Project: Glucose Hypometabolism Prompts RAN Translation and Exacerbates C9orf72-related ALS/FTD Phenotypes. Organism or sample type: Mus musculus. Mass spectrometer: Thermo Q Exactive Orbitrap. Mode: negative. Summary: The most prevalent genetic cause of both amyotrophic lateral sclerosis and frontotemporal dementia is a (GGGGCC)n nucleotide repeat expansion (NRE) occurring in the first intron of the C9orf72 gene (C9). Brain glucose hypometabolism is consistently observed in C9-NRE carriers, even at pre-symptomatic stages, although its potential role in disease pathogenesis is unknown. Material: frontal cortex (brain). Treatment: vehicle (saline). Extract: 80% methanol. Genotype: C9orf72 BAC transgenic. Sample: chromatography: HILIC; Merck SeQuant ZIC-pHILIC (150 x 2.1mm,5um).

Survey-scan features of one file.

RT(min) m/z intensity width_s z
11.88 311.015 9.4e4 7 -
11.88 120.035 6.7e4 27 -
11.88 350.055 6.4e4 16 -
11.88 460.992 5.2e4 5 -
11.88 166.054 4.4e4 16 -
11.88 119.025 4.2e4 23 -
11.88 256.992 3.0e4 12 -
11.88 141.056 2.7e4 9 -
11.88 481.012 2.4e4 5 -
11.88 119.001 2.4e4 15 -
11.90 350.073 2.3e5 7 -
11.90 366.068 1.8e5 8 -
11.90 103.040 1.2e5 27 -
11.90 384.078 7.3e4 8 -
11.90 253.009 6.2e4 5 -
11.90 141.019 4.2e4 5 -
11.90 391.021 3.0e4 19 -
11.90 165.030 2.2e4 9 -
11.92 139.051 3.5e4 10 -
11.92 725.236 3.4e4 10 -
11.94 221.060 2.9e5 11 -
11.94 337.041 9.1e4 5 -
11.96 665.214 2.0e5 16 -
11.96 426.042 1.9e5 6 -
11.96 253.050 1.5e5 10 -
11.96 123.009 1.1e5 27 -
11.96 315.060 9.2e4 8 -
11.96 156.912 8.9e4 5 -
11.96 368.036 8.5e4 11 -
11.96 117.056 7.8e4 5 -
11.98 71.014 2.8e5 6 -
11.98 162.020 1.2e5 12 -
11.98 165.067 6.6e4 22 -
12.00 228.028 1.4e5 10 -
12.00 157.014 1.1e5 7 -
12.02 196.023 2.0e5 18 -
12.02 272.016 1.1e5 8 -
12.02 385.128 6.0e4 14 -
12.04 70.030 1.7e5 13 -
12.04 182.013 1.4e5 10 -
12.04 272.008 1.3e5 11 -
12.04 252.017 5.5e4 8 -
12.04 373.046 5.1e4 10 -
12.06 71.014 2.6e5 11 -
12.06 154.014 2.3e5 5 -
12.06 72.009 3.8e4 16 -
12.08 427.063 1.2e5 7 -
12.08 130.054 1.2e5 7 -
12.08 273.966 1.1e5 13 -
12.08 130.090 4.5e4 11 -
12.10 426.035 2.5e5 7 -
12.10 152.035 1.1e5 6 -
12.12 498.074 2.8e5 12 -
12.12 240.080 1.3e5 6 -
12.12 387.044 1.2e5 16 -
12.14 568.099 1.3e5 14 -
12.14 112.004 1.1e5 334 -
12.16 96.993 1.1e5 11 -
12.16 623.052 1.0e5 8 -
12.16 110.036 6.7e4 10 -
12.16 157.015 5.6e4 11 -
12.18 112.999 2.8e5 124 -
12.18 174.023 2.1e5 9 -
12.18 613.140 1.2e5 12 -
12.18 123.056 9.4e4 7 -
12.18 113.036 7.4e4 8 -
12.20 243.027 2.3e5 10 -
12.20 239.034 1.8e5 12 -
12.20 201.026 1.5e5 16 -
12.20 384.078 1.2e5 16 -
12.20 164.072 5.8e4 31 -
12.20 504.000 5.4e4 6 -
12.20 165.067 5.0e4 23 -
12.20 418.075 4.6e4 10 -
12.22 153.031 1.0e5 116 -
12.22 231.098 7.9e4 12 -
12.22 174.992 7.0e4 16 -
12.22 258.038 6.8e4 8 -
12.22 232.979 5.0e4 17 -
12.22 117.075 4.0e4 4 -
12.22 393.053 2.2e4 6 -
12.24 189.040 4.1e4 14 -
12.24 168.030 3.5e4 12 -
12.24 614.142 3.4e4 7 -
12.24 504.078 3.0e4 7 -
12.24 336.062 2.7e4 6 -
12.26 85.029 8.2e4 31 -
12.26 361.018 6.2e4 9 -
12.26 338.989 5.8e4 9 -
12.26 260.089 5.1e4 10 -
12.26 448.004 4.1e4 10 -
12.26 803.104 3.9e4 7 -
12.28 522.088 1.7e5 7 -
12.28 628.056 9.9e4 6 -
12.28 187.025 7.4e4 9 -
12.28 127.004 6.7e4 19 -
12.28 303.035 5.5e4 15 -
12.28 203.104 5.4e4 9 -
12.28 137.003 4.3e4 13 -
12.28 379.028 4.0e4 5 -
